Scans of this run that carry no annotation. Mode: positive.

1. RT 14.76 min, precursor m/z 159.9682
+++ (above 33% of base peak) | 159.967, 141.956, 97.969
++ (8-33%) | 113.963, 131.972, 115.980, 128.950
+ (below 8%) | 146.960, 150.981, 132.973, 117.977, 134.987, 128.986, 149.990, 155.980, 150.063, 114.968, 117.946

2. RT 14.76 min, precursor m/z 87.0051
+++ (above 33% of base peak) | 87.006
++ (8-33%) | 75.010

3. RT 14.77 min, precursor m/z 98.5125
+++ (above 33% of base peak) | 96.010, 87.005
++ (8-33%) | 97.009, 78.000, 95.011
+ (below 8%) | 90.949, 86.009, 88.007, 77.002

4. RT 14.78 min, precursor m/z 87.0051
+++ (above 33% of base peak) | 87.006, 82.000

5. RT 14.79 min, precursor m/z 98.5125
+++ (above 33% of base peak) | 87.005, 96.010
++ (8-33%) | 86.007, 90.949
+ (below 8%) | 78.001, 97.011, 95.013, 88.006

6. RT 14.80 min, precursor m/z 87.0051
+++ (above 33% of base peak) | 87.004
++ (8-33%) | 78.000

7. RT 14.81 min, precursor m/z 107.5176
+++ (above 33% of base peak) | 86.008, 95.012, 87.005
++ (8-33%) | 104.016, 96.009, 95.030, 75.014, 88.958, 77.001, 85.945, 105.029, 104.889

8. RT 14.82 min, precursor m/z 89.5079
+++ (above 33% of base peak) | 87.005
+ (below 8%) | 78.000, 86.008

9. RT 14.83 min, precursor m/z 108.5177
+++ (above 33% of base peak) | 87.005, 96.010
++ (8-33%) | 95.012, 86.007
+ (below 8%) | 78.000, 105.015, 99.014, 98.014

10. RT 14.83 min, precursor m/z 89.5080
+++ (above 33% of base peak) | 87.005
+ (below 8%) | 78.000, 86.008

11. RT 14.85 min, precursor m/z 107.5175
+++ (above 33% of base peak) | 86.007, 87.005, 95.011
++ (8-33%) | 93.022, 98.015, 97.957, 83.936, 88.950, 96.002
+ (below 8%) | 94.013

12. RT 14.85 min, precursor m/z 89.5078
+++ (above 33% of base peak) | 87.005
++ (8-33%) | 86.008, 78.000

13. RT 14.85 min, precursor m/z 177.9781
+++ (above 33% of base peak) | 155.974, 164.983, 84.961, 158.960, 153.986, 116.970, 130.998, 132.968, 161.974, 154.950
++ (8-33%) | 131.973, 147.959, 128.943, 153.952, 160.959, 95.015, 163.982, 134.962

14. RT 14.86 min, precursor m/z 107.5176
+++ (above 33% of base peak) | 86.008, 95.013
++ (8-33%) | 93.021, 91.931, 97.956, 98.017, 96.010, 105.020, 77.002, 86.999, 93.007
+ (below 8%) | 98.949

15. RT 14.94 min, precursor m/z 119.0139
+++ (above 33% of base peak) | 108.020, 85.008, 96.010, 85.944
++ (8-33%) | 76.936, 95.027, 97.019, 113.962, 116.977, 94.003, 119.013, 96.941, 109.008, 90.948, 98.959, 100.076, 102.012, 111.978

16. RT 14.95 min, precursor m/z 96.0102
+++ (above 33% of base peak) | 87.005, 96.011
++ (8-33%) | 78.001, 86.006
+ (below 8%) | 90.949

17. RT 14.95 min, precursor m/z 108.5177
+++ (above 33% of base peak) | 87.005, 96.010
++ (8-33%) | 99.948, 86.009, 95.013, 90.948
+ (below 8%) | 78.000, 105.016, 88.007, 99.014, 97.010

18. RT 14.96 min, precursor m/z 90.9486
+++ (above 33% of base peak) | 87.006
++ (8-33%) | 90.948, 77.999
+ (below 8%) | 79.022, 81.938, 88.952

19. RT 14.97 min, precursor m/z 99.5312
+++ (above 33% of base peak) | 87.005, 96.011
++ (8-33%) | 97.010, 90.949, 78.001
+ (below 8%) | 86.006

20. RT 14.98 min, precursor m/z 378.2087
+++ (above 33% of base peak) | 355.190, 335.164
++ (8-33%) | 356.202, 354.199, 339.228, 337.181, 165.969, 152.998, 329.353, 331.214, 353.197, 329.190, 338.831, 282.131
+ (below 8%) | 197.029, 200.025, 140.955, 140.999

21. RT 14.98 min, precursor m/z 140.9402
+++ (above 33% of base peak) | 97.970, 113.964, 131.975, 126.973
++ (8-33%) | 90.949, 129.979, 102.950, 95.972, 116.968, 128.934, 127.975, 111.968, 131.019, 136.954, 112.028, 117.945
+ (below 8%) | 91.951, 115.945

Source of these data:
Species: Mus musculus
Acquired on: maXis
Preparation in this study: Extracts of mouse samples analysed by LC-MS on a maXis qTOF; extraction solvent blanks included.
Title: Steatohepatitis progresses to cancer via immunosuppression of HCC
